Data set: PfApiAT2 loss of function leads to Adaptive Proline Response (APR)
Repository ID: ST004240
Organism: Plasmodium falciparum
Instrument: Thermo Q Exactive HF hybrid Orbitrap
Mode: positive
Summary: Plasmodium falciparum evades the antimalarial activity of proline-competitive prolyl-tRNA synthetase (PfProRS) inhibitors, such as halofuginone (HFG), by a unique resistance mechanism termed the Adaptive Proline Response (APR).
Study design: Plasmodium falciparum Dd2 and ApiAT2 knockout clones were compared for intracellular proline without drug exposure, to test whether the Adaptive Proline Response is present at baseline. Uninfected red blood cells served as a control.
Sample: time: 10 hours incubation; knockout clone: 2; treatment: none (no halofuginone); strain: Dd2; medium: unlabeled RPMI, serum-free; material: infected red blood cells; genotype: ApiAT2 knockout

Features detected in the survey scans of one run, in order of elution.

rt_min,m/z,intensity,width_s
14.11,721.668,4.1e5,3
14.11,688.272,3.9e5,3
14.11,719.046,3.8e5,2
14.11,722.240,3.5e5,2
14.11,723.378,2.7e5,4
14.11,793.886,2.5e5,2
14.11,721.285,2.3e6,8
14.11,721.571,6.2e5,5
14.11,798.368,4.9e5,1
14.11,758.598,4.0e5,6
14.11,720.428,3.9e5,3
14.11,756.598,3.4e5,7
14.11,756.949,3.0e5,5
14.11,720.617,2.9e5,1
14.11,688.818,2.9e5,5
14.12,757.198,2.2e6,13
14.12,796.946,1.9e6,10
14.12,658.784,5.6e5,4
14.12,756.348,3.8e5,8
14.12,658.436,2.9e5,2
14.12,759.296,2.7e5,5
14.12,688.454,1.3e6,6
14.12,721.095,1.1e6,7
14.12,796.366,5.9e5,1
14.12,658.697,5.1e5,6
14.12,689.544,4.2e5,5
14.12,798.419,3.5e5,2
14.12,631.169,2.8e5,2
14.12,759.246,2.6e5,5
14.12,795.260,2.4e5,2
14.13,688.864,6.0e5,2
14.13,658.828,4.8e5,2
14.13,796.206,4.5e5,1
14.13,754.497,3.7e5,2
14.13,755.297,3.2e5,4
14.13,799.260,3.0e5,2
14.13,796.525,2.5e5,6
14.13,757.499,1.5e6,7
14.13,755.248,3.3e5,6
14.13,798.524,3.3e5,3
14.13,755.099,3.2e5,4
14.13,796.998,2.3e6,13
14.13,658.522,5.6e5,3
14.13,688.318,5.1e5,4
14.13,756.649,3.9e5,3
14.13,794.945,3.4e5,2
14.13,798.052,2.5e5,2
14.14,796.893,1.4e6,5
14.14,722.380,4.3e5,6
14.14,754.948,3.9e5,3
14.14,631.208,2.8e5,3
14.14,758.299,7.9e5,1
14.14,757.649,6.2e5,5
14.14,796.790,5.3e5,2
14.14,796.104,3.9e5,1
14.14,797.528,3.4e5,4
14.14,718.425,2.9e5,3
14.14,689.590,2.9e5,13
14.15,721.237,1.8e6,9
14.15,797.473,7.9e5,1
14.15,720.474,4.1e5,2
14.15,658.480,3.6e5,2
14.15,799.154,3.1e5,6
14.15,717.903,2.6e5,4
14.15,793.838,2.5e5,3
14.15,794.102,2.5e5,3
14.15,721.142,1.8e6,6
14.15,797.315,1.3e6,3
14.15,688.363,7.0e5,6
14.15,798.104,4.5e5,4
14.15,796.314,4.4e5,5
14.15,720.666,4.0e5,3
14.15,756.595,3.3e5,2
14.15,723.236,2.7e5,4
14.15,755.748,2.7e5,4
14.16,796.840,1.1e6,3
14.16,757.050,8.8e5,2
14.16,688.772,4.8e5,7
14.16,798.993,4.0e5,2
14.16,756.700,3.2e5,2
14.16,794.673,2.9e5,3
14.16,757.749,2.8e5,2
14.16,793.367,2.6e5,2
14.16,794.839,2.6e5,9
14.16,687.817,2.4e5,3
14.16,793.943,3.2e5,2
14.16,720.620,2.7e5,4
14.16,793.996,2.7e5,6
14.17,797.368,1.0e6,4
14.17,721.047,6.7e5,4
14.17,658.655,6.5e5,2
14.17,756.999,5.4e5,3
14.17,758.398,5.1e5,2
14.17,796.473,3.6e5,7
14.17,794.316,3.0e5,2
14.17,722.237,2.8e5,3
14.17,795.364,2.8e5,5
14.17,722.142,2.5e5,4
14.17,799.207,2.4e5,7
14.17,794.785,4.9e5,2
14.17,760.048,2.7e5,2
14.18,757.701,4.2e5,4
14.18,755.446,3.0e5,3
14.18,754.897,2.5e5,6
14.18,688.272,3.1e5,2
14.18,794.209,2.8e5,5
14.18,719.142,2.7e5,3
14.18,721.428,1.4e6,2
14.18,758.348,4.6e5,8
14.18,755.197,3.2e5,4
14.18,756.246,2.9e5,4
14.18,798.889,2.6e5,9
14.19,797.473,5.5e5,2
14.19,722.332,5.1e5,2
14.19,799.419,4.6e5,5
14.19,794.106,4.5e5,1
14.19,796.367,4.4e5,4
14.19,794.684,4.2e5,2
14.19,758.199,4.1e5,2
14.19,723.377,3.5e5,2
14.19,754.347,3.5e5,5
14.19,689.406,2.5e5,2
14.19,753.799,2.4e5,2
14.19,796.156,4.5e5,4
14.19,689.681,4.1e5,2
14.19,722.380,4.1e5,2
14.19,798.156,3.6e5,2
14.19,687.725,2.6e5,2
14.20,688.545,1.5e6,2
14.20,797.420,7.3e5,2
14.20,658.653,6.6e5,2
14.20,720.379,4.1e5,3
14.20,720.665,2.5e5,2
14.20,795.998,5.0e5,2
14.20,758.504,3.5e5,2
14.20,754.395,2.8e5,4
14.20,794.048,2.8e5,3
14.20,753.647,2.7e5,2
14.20,756.496,2.7e5,2
14.21,799.839,4.0e5,1
14.21,723.138,3.9e5,2
14.21,797.998,3.8e5,2
14.21,756.346,3.4e5,5
14.21,796.418,3.1e5,2
14.22,722.189,3.8e5,3
14.22,799.361,3.5e5,2
14.22,759.395,2.4e5,5
14.22,756.296,3.3e5,1
14.22,797.578,2.7e5,12
14.23,720.571,5.5e5,1
14.23,688.819,3.0e5,2
14.24,720.473,3.6e5,1
14.24,757.749,3.1e5,4
14.24,754.448,2.9e5,3
14.25,798.259,3.8e5,3
14.25,795.626,2.8e5,3
14.25,719.285,2.5e5,6
14.26,756.299,3.4e5,1
14.26,721.954,2.4e5,2
14.26,688.683,6.3e5,2
14.26,722.284,5.2e5,2
14.26,688.318,3.7e5,2
14.26,754.944,2.8e5,2
14.27,722.427,3.9e5,2
14.27,718.618,2.5e5,2
14.27,658.654,3.4e5,6
14.27,799.314,2.9e5,4
14.27,722.142,3.6e5,3
14.27,756.397,3.1e5,2
14.28,719.332,2.9e5,3
14.28,758.600,3.1e5,2
14.29,798.314,6.8e5,2
14.29,755.099,3.9e5,2
14.29,758.196,2.6e5,5
14.29,796.734,2.5e5,4
14.30,723.188,2.6e5,1
14.30,797.421,5.3e5,3
14.30,758.398,4.7e5,5
14.30,688.410,3.8e5,5
14.30,759.445,3.4e5,1
14.30,754.395,2.7e5,1
14.30,759.245,2.6e5,5
14.30,755.196,2.5e5,2
14.30,186.213,2.5e5,8
14.31,797.630,3.2e5,2
14.31,758.648,2.8e5,2
14.31,799.891,2.4e5,2
14.31,796.259,4.4e5,3
14.31,756.699,3.8e5,2
14.31,794.997,2.7e5,1
14.32,796.416,2.9e5,4
14.32,756.450,2.7e5,6
14.32,718.568,2.6e5,4
14.32,799.472,2.5e5,3
14.32,758.499,4.1e5,1
14.32,798.104,3.4e5,2
14.32,798.050,2.7e5,6
14.33,688.817,2.8e5,2
14.33,797.839,2.7e5,5
14.34,796.788,3.4e5,2
